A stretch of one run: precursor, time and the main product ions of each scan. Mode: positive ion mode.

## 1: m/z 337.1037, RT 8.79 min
Large, 30-100% at m/z 335.1868,337.1069.
Medium, 5-30% at m/z 111.0797,163.1477,177.0878,204.1053,219.2115,239.2188,319.2944,321.3166.

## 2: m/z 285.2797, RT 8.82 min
Large, 30-100% at m/z 257.2507,285.2811.
Medium, 5-30% at m/z 97.1030,109.1044,123.1149,167.1033,206.9563,207.2137,258.2532,275.2560.

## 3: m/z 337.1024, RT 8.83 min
Large, 30-100% at m/z 337.1056.
Medium, 5-30% at m/z 85.0992,219.1402,223.2021,261.1822,290.1994,303.1940,303.3154,321.3221,335.1786.

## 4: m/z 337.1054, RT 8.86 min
Large, 30-100% at m/z 337.1069.
Medium, 5-30% at m/z 109.1014,115.0781,226.2162,275.2638,301.1883,303.3030,321.3128,335.1537,335.1829.

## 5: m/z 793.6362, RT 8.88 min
Large, 30-100% at m/z 115.0809,117.0904,145.1234,175.1334,233.1750,291.2206.
Medium, 5-30% at m/z 146.1255,365.1937,790.5878,791.5630.

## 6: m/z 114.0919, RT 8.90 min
Large, 30-100% at m/z 114.0942.
Small, 0-5% at m/z 105.9413.

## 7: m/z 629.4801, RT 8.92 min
Large, 30-100% at m/z 273.1877,301.2226,302.2239,311.2524,347.2230,375.2540,611.4687,612.4767,629.4866.
Medium, 5-30% at m/z 97.0640.

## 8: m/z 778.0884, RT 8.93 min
Large, 30-100% at m/z 693.9928,736.0421,778.0900.
Medium, 5-30% at m/z 355.9508,541.9609,561.9622,694.9976,775.5306,775.5817,776.5214.

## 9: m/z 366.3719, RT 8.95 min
Large, 30-100% at m/z 93.0742,95.0847,111.1192,117.0883,177.1778,197.1254,203.1272,212.2132,247.2559,349.3535.

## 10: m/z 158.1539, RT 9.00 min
Large, 30-100% at m/z 97.0690,158.1527.

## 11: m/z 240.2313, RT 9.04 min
Large, 30-100% at m/z 240.2349.
Medium, 5-30% at m/z 105.0332,117.0920,123.0805,163.0921,200.2005,214.1545.
Small, 0-5% at m/z 182.0928.

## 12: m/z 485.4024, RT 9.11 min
Large, 30-100% at m/z 271.1750,485.4094.
Medium, 5-30% at m/z 97.0630,109.0623,109.1020,189.1647,190.1716,272.1750,273.1753,292.2349.

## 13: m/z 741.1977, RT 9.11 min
Large, 30-100% at m/z 299.0621,359.0247,503.1075.
Medium, 5-30% at m/z 233.1800,239.0965,262.2523,281.0529,300.0584,301.0654,360.0272.

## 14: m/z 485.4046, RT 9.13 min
Large, 30-100% at m/z 271.1737,485.4019.
Medium, 5-30% at m/z 95.0874,99.0437,189.1624,253.1632,272.1720,273.1678.
Small, 0-5% at m/z 92.0568,285.2399.

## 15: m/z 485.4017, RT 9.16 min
Large, 30-100% at m/z 178.1134,271.1700.
Medium, 5-30% at m/z 123.0833,145.1037,175.1414,203.1824,210.1697,272.1703,282.3196,483.3994.

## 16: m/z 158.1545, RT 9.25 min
Large, 30-100% at m/z 158.1510.
Medium, 5-30% at m/z 102.0912.

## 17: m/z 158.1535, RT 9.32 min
Large, 30-100% at m/z 158.1554.
Medium, 5-30% at m/z 97.0636,143.0806.

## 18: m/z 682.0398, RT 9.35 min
Large, 30-100% at m/z 233.1799,597.9443,599.9428,639.9996,679.4443.
Medium, 5-30% at m/z 115.1156,495.2653,561.9634,598.9626,663.4729.

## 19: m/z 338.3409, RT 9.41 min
Large, 30-100% at m/z 338.3451.
Medium, 5-30% at m/z 123.0853,125.0932,173.1286,183.1410,217.1609,227.1677,302.2095,319.2297,321.2456.

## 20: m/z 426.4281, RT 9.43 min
Large, 30-100% at m/z 426.4340.
Medium, 5-30% at m/z 87.0452,93.0657,95.0872,128.0755,155.0728,157.0895,189.1682,407.1550,409.3831.

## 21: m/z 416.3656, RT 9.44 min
Large, 30-100% at m/z 416.3605.
Medium, 5-30% at m/z 119.0759,151.0777,161.1009,175.0741,177.1012,190.0993,203.0819,247.1810,255.2505.

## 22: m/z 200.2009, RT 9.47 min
Large, 30-100% at m/z 200.2025.
Medium, 5-30% at m/z 119.0591,159.0530,159.9763,181.0873.

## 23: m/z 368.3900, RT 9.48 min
Large, 30-100% at m/z 368.3888.
Medium, 5-30% at m/z 117.0910,139.0694,175.1307,203.1795,217.2063,355.0717.
Small, 0-5% at m/z 183.1004,199.0531,203.1057.

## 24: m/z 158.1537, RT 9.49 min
Large, 30-100% at m/z 158.1553.
Medium, 5-30% at m/z 86.0982,129.0540,141.0967.

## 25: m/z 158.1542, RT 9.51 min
Large, 30-100% at m/z 158.1536.
Medium, 5-30% at m/z 100.0719.

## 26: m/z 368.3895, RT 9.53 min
Large, 30-100% at m/z 368.3873.
Medium, 5-30% at m/z 135.1122.
Small, 0-5% at m/z 140.0818,147.1107,178.1161,200.2026,257.2366,281.0508,299.0590,353.2113.

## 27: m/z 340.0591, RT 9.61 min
Large, 30-100% at m/z 340.0544.
Medium, 5-30% at m/z 124.0419,189.1685,243.2108,305.2138,320.0489,321.3021,323.2101,338.1934,338.3406.

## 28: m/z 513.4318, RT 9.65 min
Large, 30-100% at m/z 271.1701,513.4284.
Medium, 5-30% at m/z 95.0868,137.1340,243.1474,245.1641,253.1668,265.2774,273.1761,295.1608.

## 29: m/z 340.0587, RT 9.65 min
Large, 30-100% at m/z 338.3394,340.0613.
Medium, 5-30% at m/z 157.0888,208.0291,213.2152,241.2178,261.1830,263.0571,321.1154,325.1984.

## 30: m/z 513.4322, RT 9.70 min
Large, 30-100% at m/z 189.1657,271.1748.
Medium, 5-30% at m/z 107.0855,254.2583,272.1841,283.1879,287.2331,299.2087,366.2636,510.5310.

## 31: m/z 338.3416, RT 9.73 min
Large, 30-100% at m/z 129.0549,135.1149,151.0966,165.0927,174.0850,176.1533,198.1879,279.1625,304.3044,321.3194.

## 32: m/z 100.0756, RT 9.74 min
Large, 30-100% at m/z 100.0769.
Medium, 5-30% at m/z 100.1164.
Small, 0-5% at m/z 100.2411.

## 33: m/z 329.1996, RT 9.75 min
Large, 30-100% at m/z 125.0949,137.0608,163.1096,173.1337,191.1450,215.1265,289.1514,291.1929,327.1881,327.2051.

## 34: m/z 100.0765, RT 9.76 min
Large, 30-100% at m/z 100.0746.
Medium, 5-30% at m/z 83.0853.

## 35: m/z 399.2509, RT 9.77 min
Large, 30-100% at m/z 101.0957,399.2567.
Medium, 5-30% at m/z 109.0990,191.1430,193.8546,231.2022,299.0963,341.3200,380.3501,382.3936.

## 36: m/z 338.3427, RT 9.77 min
Large, 30-100% at m/z 338.3473.
Medium, 5-30% at m/z 97.1069,100.0746,125.0897,164.0343,167.1428,197.0490,221.1598,300.2390,336.1982.

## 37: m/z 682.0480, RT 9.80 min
Large, 30-100% at m/z 250.2530,597.9500,665.4676.
Medium, 5-30% at m/z 99.0799,111.0826,133.1052,159.1336,241.9041,679.5131,680.5104.

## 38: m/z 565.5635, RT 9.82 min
Large, 30-100% at m/z 282.2760,283.2790,299.3051,310.3122,311.3181,565.5587.
Medium, 5-30% at m/z 271.1746,281.2929,300.3004,563.3870.

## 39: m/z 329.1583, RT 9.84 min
Large, 30-100% at m/z 329.1560.
Medium, 5-30% at m/z 98.9832,189.1205,211.1465,235.1598,267.1924,299.2686,310.2128,327.1830,327.2149.

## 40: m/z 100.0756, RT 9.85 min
Large, 30-100% at m/z 100.0781.

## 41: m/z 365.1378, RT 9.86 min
Large, 30-100% at m/z 365.1364.
Medium, 5-30% at m/z 133.1019,205.0862,213.1805,244.1043,253.1503,261.1630,262.0840,345.1986,363.2035.

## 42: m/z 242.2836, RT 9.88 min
Large, 30-100% at m/z 242.2837.
Medium, 5-30% at m/z 227.0896.

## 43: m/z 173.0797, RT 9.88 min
Large, 30-100% at m/z 173.0792.
Medium, 5-30% at m/z 131.0542,155.0636.

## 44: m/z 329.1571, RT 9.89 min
Large, 30-100% at m/z 329.1552.
Medium, 5-30% at m/z 99.0788,253.1456,255.1284,269.1380,296.0706,309.2413,327.1263,327.2228,327.2516.

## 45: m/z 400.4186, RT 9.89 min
Large, 30-100% at m/z 400.4164.
Medium, 5-30% at m/z 97.0985,111.1149,240.0651,281.1107,285.1539,296.2931,352.3937,364.3889,382.4017.

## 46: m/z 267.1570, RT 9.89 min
Large, 30-100% at m/z 267.1557.
Medium, 5-30% at m/z 93.0682,249.1464,251.2005.

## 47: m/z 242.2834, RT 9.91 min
Large, 30-100% at m/z 242.2872.
Medium, 5-30% at m/z 134.0702.

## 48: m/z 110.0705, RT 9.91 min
Large, 30-100% at m/z 110.0718.
Medium, 5-30% at m/z 99.5151.

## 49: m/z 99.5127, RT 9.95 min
Large, 30-100% at m/z 88.0047,97.0064,97.9532.

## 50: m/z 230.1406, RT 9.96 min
Large, 30-100% at m/z 230.1412.
Small, 0-5% at m/z 146.9563,163.9664,166.9696,172.8761,173.1542,188.9790,189.1164,189.9863,228.2690.

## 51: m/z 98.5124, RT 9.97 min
Large, 30-100% at m/z 86.9902,87.0025,97.0095.
Medium, 5-30% at m/z 77.9966,90.9893.

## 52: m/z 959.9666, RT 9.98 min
Large, 30-100% at m/z 959.9628.
Medium, 5-30% at m/z 957.9846.
Small, 0-5% at m/z 123.0786,204.9316,267.0322,342.9330,418.2108,684.8876,759.2827,958.0343.

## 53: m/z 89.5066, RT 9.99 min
Large, 30-100% at m/z 87.0046.
Medium, 5-30% at m/z 77.9988.
Small, 0-5% at m/z 81.9383,86.9086,86.9553.

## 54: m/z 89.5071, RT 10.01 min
Large, 30-100% at m/z 87.0048.
Medium, 5-30% at m/z 77.9985,86.0054.
Small, 0-5% at m/z 78.9990,81.9370,82.9969.

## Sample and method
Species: Homo sapiens
Instrument: maXis
Preparation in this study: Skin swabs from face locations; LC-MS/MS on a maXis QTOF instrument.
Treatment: Colgate facial cleanser
Time: day 1, 8 hours after first use
Material: facial skin swab
Project: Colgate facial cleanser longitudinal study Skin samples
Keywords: Facial cleanser, skin, temporal
